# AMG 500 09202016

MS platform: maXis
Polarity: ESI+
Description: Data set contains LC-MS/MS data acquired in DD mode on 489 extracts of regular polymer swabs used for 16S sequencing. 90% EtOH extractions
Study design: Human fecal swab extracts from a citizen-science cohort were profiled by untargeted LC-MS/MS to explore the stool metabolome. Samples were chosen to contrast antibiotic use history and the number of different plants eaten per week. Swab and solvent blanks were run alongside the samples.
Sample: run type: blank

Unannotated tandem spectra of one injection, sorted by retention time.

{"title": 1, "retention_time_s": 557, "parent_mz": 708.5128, "mass": [327.0771, 383.1398, 439.2032, 495.2669, 496.2658, 551.3301, 607.3913, 663.4549, 664.4570, 708.5094], "h": [27, 10, 31, 72, 13, 11, 16, 100, 43, 21]}

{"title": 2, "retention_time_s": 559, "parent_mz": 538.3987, "mass": [281.2961, 282.2800, 283.2818, 284.2884, 299.3050, 300.3052, 538.3974], "h": [20, 100, 18, 4, 30, 6, 26]}

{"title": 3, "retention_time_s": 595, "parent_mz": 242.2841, "mass": [85.1015, 164.1161, 226.1315, 242.2865], "h": [21, 13, 17, 100]}

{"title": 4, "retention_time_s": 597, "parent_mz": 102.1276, "mass": [101.0709, 102.0892, 102.1275], "h": [29, 9, 100]}

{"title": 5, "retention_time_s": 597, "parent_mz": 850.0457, "mass": [243.9420, 245.9382, 246.9188, 299.9363, 319.9292, 655.9772, 675.9728, 808.0004, 809.0057, 850.0410], "h": [3, 11, 6, 4, 4, 4, 13, 100, 16, 7]}

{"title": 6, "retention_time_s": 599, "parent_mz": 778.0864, "mass": [241.9406, 243.9421, 315.9431, 429.9535, 449.9588, 561.9669, 693.9886, 694.9942, 736.0388, 737.0410], "h": [5, 10, 8, 12, 7, 12, 100, 16, 31, 7]}

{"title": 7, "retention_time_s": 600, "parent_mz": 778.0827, "mass": [241.9424, 243.9408, 245.9358, 246.9200, 297.9289, 449.9575, 693.9908, 694.9968, 736.0350, 737.0386], "h": [7, 15, 6, 8, 6, 7, 100, 15, 29, 7]}

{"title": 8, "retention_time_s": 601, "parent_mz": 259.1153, "mass": [151.1480, 240.2647, 259.1178], "h": [5, 9, 100]}

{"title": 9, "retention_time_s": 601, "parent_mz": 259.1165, "mass": [258.2375, 259.0797, 259.1098, 259.1458], "h": [7, 12, 100, 10]}

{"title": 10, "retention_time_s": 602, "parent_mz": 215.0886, "mass": [118.9422, 134.0831, 215.0876], "h": [12, 14, 100]}

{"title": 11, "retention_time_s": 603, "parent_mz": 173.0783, "mass": [100.1154, 128.1406, 149.9557, 160.0991, 173.0764], "h": [18, 12, 11, 15, 100]}

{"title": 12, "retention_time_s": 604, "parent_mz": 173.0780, "mass": [130.0625, 150.0159, 150.0444, 173.0763], "h": [10, 6, 4, 100]}

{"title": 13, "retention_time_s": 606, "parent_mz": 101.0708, "mass": [83.0859, 101.0697], "h": [9, 100]}

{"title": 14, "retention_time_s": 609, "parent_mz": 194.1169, "mass": [87.0460, 107.0460, 123.0818, 135.0438, 137.0721, 175.0939, 177.0718, 189.0435, 194.1192], "h": [10, 15, 8, 71, 6, 10, 6, 7, 100]}

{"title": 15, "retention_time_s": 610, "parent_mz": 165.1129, "mass": [103.0721, 107.0589, 119.0030, 124.0882, 125.0741, 148.0859, 165.1166], "h": [11, 22, 4, 16, 12, 35, 100]}

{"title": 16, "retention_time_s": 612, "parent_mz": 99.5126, "mass": [74.9387, 87.0042, 88.0047, 88.9998, 89.8863, 92.9466, 96.0132, 97.0100, 98.0075], "h": [4, 9, 27, 6, 5, 4, 4, 100, 13]}

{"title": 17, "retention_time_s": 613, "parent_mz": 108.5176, "mass": [94.0137, 97.0143, 97.9489, 98.0156, 99.0057, 99.9438, 106.0139, 107.0097], "h": [35, 17, 10, 28, 11, 13, 100, 7]}

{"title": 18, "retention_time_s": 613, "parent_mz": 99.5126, "mass": [88.0056, 97.0105, 98.0081], "h": [23, 100, 10]}

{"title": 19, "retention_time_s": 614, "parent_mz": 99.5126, "mass": [74.9377, 87.0055, 88.0049, 92.9457, 96.0100, 97.0099, 98.0087], "h": [6, 7, 21, 3, 7, 100, 13]}

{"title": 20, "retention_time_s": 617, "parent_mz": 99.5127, "mass": [77.9974, 79.0175, 87.0048, 88.0049, 88.0233, 90.9470, 92.9461, 96.0094, 97.0100, 98.0069], "h": [4, 3, 85, 22, 14, 9, 4, 100, 95, 18]}

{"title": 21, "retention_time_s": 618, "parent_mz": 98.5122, "mass": [74.9395, 82.9993, 86.0060, 87.0045, 87.8664, 88.0234, 95.0121, 96.0103, 96.0489, 97.0091], "h": [12, 6, 10, 45, 7, 13, 6, 100, 6, 18]}

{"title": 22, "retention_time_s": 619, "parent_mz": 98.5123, "mass": [86.0073, 87.0049, 87.0299, 87.1218, 88.0227, 95.0105, 96.0089, 97.0097], "h": [19, 53, 3, 4, 13, 13, 100, 18]}

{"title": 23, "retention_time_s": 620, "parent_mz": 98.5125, "mass": [86.0084, 87.0040, 88.0228, 90.9485, 92.9241, 96.0099, 97.0036], "h": [9, 68, 7, 14, 5, 100, 10]}

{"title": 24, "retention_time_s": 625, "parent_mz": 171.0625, "mass": [89.9396, 113.9642, 122.9701, 128.9507, 130.9666, 131.9721, 148.9771, 159.9718, 167.9671, 171.0631], "h": [11, 19, 9, 15, 42, 14, 44, 13, 22, 100]}

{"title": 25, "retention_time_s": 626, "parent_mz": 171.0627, "mass": [113.9632, 114.9716, 128.9489, 130.9674, 131.9754, 148.0181, 148.9766, 158.9605, 167.9646, 171.0634], "h": [21, 9, 11, 9, 10, 19, 70, 15, 14, 100]}

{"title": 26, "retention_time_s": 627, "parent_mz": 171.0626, "mass": [113.9659, 115.9777, 122.9726, 128.9507, 131.9745, 146.9620, 148.9761, 158.9585, 167.9675, 171.0624], "h": [13, 8, 9, 11, 35, 14, 29, 12, 29, 100]}

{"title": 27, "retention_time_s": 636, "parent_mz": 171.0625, "mass": [107.9491, 125.9619, 130.9646, 131.9756, 145.9732, 146.9808, 148.0194, 148.9762, 167.9604, 171.0628], "h": [7, 6, 12, 12, 5, 8, 7, 60, 8, 100]}

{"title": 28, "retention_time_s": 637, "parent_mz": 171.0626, "mass": [107.9469, 125.9596, 128.9513, 130.9650, 141.9627, 144.9617, 146.9587, 148.9763, 167.9656, 171.0616], "h": [6, 9, 13, 10, 7, 6, 7, 19, 13, 100]}

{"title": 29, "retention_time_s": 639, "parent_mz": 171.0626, "mass": [113.9637, 128.0473, 128.9653, 130.9653, 146.9639, 148.9760, 152.9714, 158.9660, 159.9686, 171.0620], "h": [3, 2, 3, 6, 3, 19, 3, 3, 2, 100]}

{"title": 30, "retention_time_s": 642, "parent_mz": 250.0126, "mass": [136.9487, 143.9864, 158.9750, 162.9626, 184.9580, 202.9958, 204.9444, 222.0207, 226.9487, 227.9578], "h": [9, 15, 16, 16, 10, 22, 9, 100, 14, 9]}

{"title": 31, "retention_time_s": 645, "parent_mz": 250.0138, "mass": [115.9534, 177.9929, 184.9780, 192.0092, 202.9975, 203.9366, 205.0174, 221.0122, 222.0175, 226.9574], "h": [32, 21, 21, 50, 27, 43, 57, 50, 100, 34]}

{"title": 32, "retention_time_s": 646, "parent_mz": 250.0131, "mass": [126.9696, 133.9636, 134.9745, 149.9152, 163.1353, 175.9892, 203.9401, 205.0155, 221.0056, 222.0185], "h": [18, 17, 18, 17, 17, 17, 28, 30, 26, 100]}

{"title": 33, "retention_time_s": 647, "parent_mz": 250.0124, "mass": [115.9564, 132.9586, 176.9809, 179.0004, 205.0117, 208.9375, 222.0182, 223.0263, 226.9518, 243.9288], "h": [60, 38, 45, 49, 51, 38, 100, 49, 72, 49]}

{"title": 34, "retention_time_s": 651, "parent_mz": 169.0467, "mass": [84.9569, 89.0604, 95.0876, 109.0731, 126.9705, 130.0112, 141.9637, 145.9858, 151.0939, 169.0455], "h": [11, 63, 13, 15, 23, 12, 13, 17, 100, 53]}

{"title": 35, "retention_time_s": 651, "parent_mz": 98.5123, "mass": [86.0022, 87.0043, 90.9482, 95.0122, 96.0106], "h": [12, 100, 7, 18, 95]}

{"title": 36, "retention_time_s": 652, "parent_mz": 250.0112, "mass": [115.9538, 132.9590, 133.9775, 134.9735, 142.9722, 203.9377, 205.0129, 221.0094, 222.0175, 226.9504], "h": [19, 25, 42, 19, 25, 51, 47, 47, 100, 37]}

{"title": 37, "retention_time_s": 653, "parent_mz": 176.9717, "mass": [106.9949, 109.9584, 114.9704, 128.9529, 133.1057, 146.9632, 149.0108, 153.9557, 158.9616, 176.9683], "h": [13, 12, 100, 58, 17, 16, 52, 83, 38, 78]}

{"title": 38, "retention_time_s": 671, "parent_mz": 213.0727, "mass": [150.9436, 151.0966, 152.0989, 167.9563, 188.9257, 192.9241, 195.1221, 202.9366, 210.9292, 213.0716], "h": [11, 15, 12, 9, 18, 11, 42, 8, 12, 100]}

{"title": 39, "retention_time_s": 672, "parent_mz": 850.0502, "mass": [155.9845, 245.9353, 246.9190, 319.9387, 543.9657, 675.9783, 693.9922, 807.9990, 809.0120, 850.0453], "h": [4, 4, 6, 9, 5, 8, 6, 100, 20, 13]}

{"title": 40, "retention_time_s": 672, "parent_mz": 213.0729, "mass": [89.0600, 112.0752, 151.0961, 152.0637, 168.9238, 179.1096, 183.9148, 190.0006, 195.1206, 213.0754], "h": [15, 13, 11, 13, 23, 12, 14, 12, 30, 100]}

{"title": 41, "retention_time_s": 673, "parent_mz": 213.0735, "mass": [133.0854, 145.0354, 149.9388, 156.9767, 169.9396, 170.9530, 183.9112, 185.9297, 195.1217, 213.0716], "h": [36, 13, 14, 13, 22, 14, 18, 13, 39, 100]}

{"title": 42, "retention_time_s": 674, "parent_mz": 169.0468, "mass": [89.0602, 90.0635, 107.0612, 113.9673, 137.0448, 145.0412, 148.9809, 151.0959, 154.9744, 169.0468], "h": [56, 10, 21, 12, 12, 15, 10, 12, 14, 100]}

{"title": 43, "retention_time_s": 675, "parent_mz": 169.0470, "mass": [87.0420, 89.0583, 113.9639, 114.9729, 118.0622, 126.9773, 145.9690, 151.0956, 156.9766, 169.0466], "h": [30, 33, 32, 31, 43, 39, 31, 100, 37, 78]}

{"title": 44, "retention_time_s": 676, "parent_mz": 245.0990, "mass": [100.0766, 115.0757, 170.0012, 172.9770, 199.2379, 209.1140, 216.9340, 220.0230, 231.9536, 245.0989], "h": [6, 4, 6, 5, 4, 7, 9, 6, 8, 100]}

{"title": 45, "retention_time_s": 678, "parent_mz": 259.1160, "mass": [89.0599, 128.9732, 131.9757, 133.0995, 183.0308, 227.9457, 240.1434, 241.1507, 253.0105, 259.1129], "h": [7, 9, 7, 8, 8, 7, 6, 6, 6, 100]}

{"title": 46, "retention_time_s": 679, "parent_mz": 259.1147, "mass": [103.0762, 104.9975, 151.0032, 168.9701, 189.8648, 194.9282, 200.2019, 234.0096, 257.0991, 259.1154], "h": [5, 8, 6, 5, 11, 6, 6, 6, 7, 100]}

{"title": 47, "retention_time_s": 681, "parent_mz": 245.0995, "mass": [84.0737, 124.0857, 161.9876, 183.0997, 199.1815, 202.2165, 245.0965], "h": [8, 4, 8, 6, 5, 10, 100]}

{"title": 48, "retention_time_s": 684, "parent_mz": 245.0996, "mass": [109.0988, 124.1075, 128.9529, 152.9308, 166.0772, 180.1751, 181.8820, 209.1324, 226.1738, 245.1000], "h": [9, 10, 13, 11, 10, 10, 10, 12, 9, 100]}

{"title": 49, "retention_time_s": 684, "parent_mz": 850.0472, "mass": [182.9672, 245.9370, 247.9339, 563.9668, 675.9781, 808.0009, 809.0026, 850.0411], "h": [4, 9, 4, 4, 11, 100, 15, 11]}

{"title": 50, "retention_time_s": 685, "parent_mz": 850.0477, "mass": [243.9392, 245.9397, 247.9290, 543.9593, 563.9657, 675.9778, 807.9210, 808.0004, 809.0034, 850.0490], "h": [6, 11, 4, 7, 5, 8, 5, 100, 20, 6]}

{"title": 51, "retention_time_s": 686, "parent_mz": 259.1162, "mass": [117.0970, 119.1338, 144.9033, 149.0095, 166.9841, 210.8872, 219.1965, 257.1659, 259.1160], "h": [8, 5, 7, 7, 8, 5, 9, 7, 100]}

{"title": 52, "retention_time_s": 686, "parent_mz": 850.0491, "mass": [175.9862, 245.9386, 543.9677, 563.9670, 675.9816, 695.9885, 807.9265, 808.0009, 809.0037, 850.0424], "h": [3, 6, 3, 4, 15, 4, 4, 100, 21, 6]}

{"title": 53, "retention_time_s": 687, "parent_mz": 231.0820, "mass": [133.9497, 173.0814, 176.9807, 203.9534, 206.8816], "h": [59, 80, 100, 52, 78]}

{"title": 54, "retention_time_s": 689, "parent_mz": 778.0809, "mass": [95.0871, 161.9859, 205.9228, 215.9719, 449.9622, 561.9720, 581.9793, 693.9875, 694.9943, 736.0360], "h": [6, 7, 7, 6, 7, 6, 6, 100, 22, 60]}

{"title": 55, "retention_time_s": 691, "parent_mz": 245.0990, "mass": [88.0761, 226.1573, 226.2148, 242.2780, 243.0822, 245.0995], "h": [9, 5, 10, 8, 9, 100]}

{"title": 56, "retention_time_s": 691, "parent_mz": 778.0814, "mass": [243.9367, 246.9180, 287.9436, 429.9481, 541.9586, 561.9658, 693.9861, 694.9962, 736.0341, 778.0844], "h": [14, 15, 9, 8, 13, 17, 100, 17, 55, 19]}

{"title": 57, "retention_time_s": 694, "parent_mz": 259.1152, "mass": [95.0872, 209.8781, 257.0923, 259.1137], "h": [5, 4, 4, 100]}

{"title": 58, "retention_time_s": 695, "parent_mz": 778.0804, "mass": [182.9627, 233.9790, 243.9409, 245.9367, 449.9515, 469.9547, 561.9769, 693.9920, 695.0150, 736.0433], "h": [8, 7, 14, 8, 12, 6, 9, 100, 11, 38]}

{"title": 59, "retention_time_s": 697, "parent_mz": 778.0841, "mass": [243.9399, 244.9231, 246.9161, 317.9348, 348.9879, 449.9503, 561.9709, 693.9933, 736.0349, 778.0834], "h": [22, 8, 8, 11, 7, 9, 11, 100, 45, 10]}

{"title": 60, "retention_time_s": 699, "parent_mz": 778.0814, "mass": [223.9332, 243.9386, 245.9390, 429.9507, 449.9552, 561.9723, 581.9747, 693.9915, 694.9952, 736.0433], "h": [6, 13, 8, 10, 5, 12, 7, 100, 9, 18]}
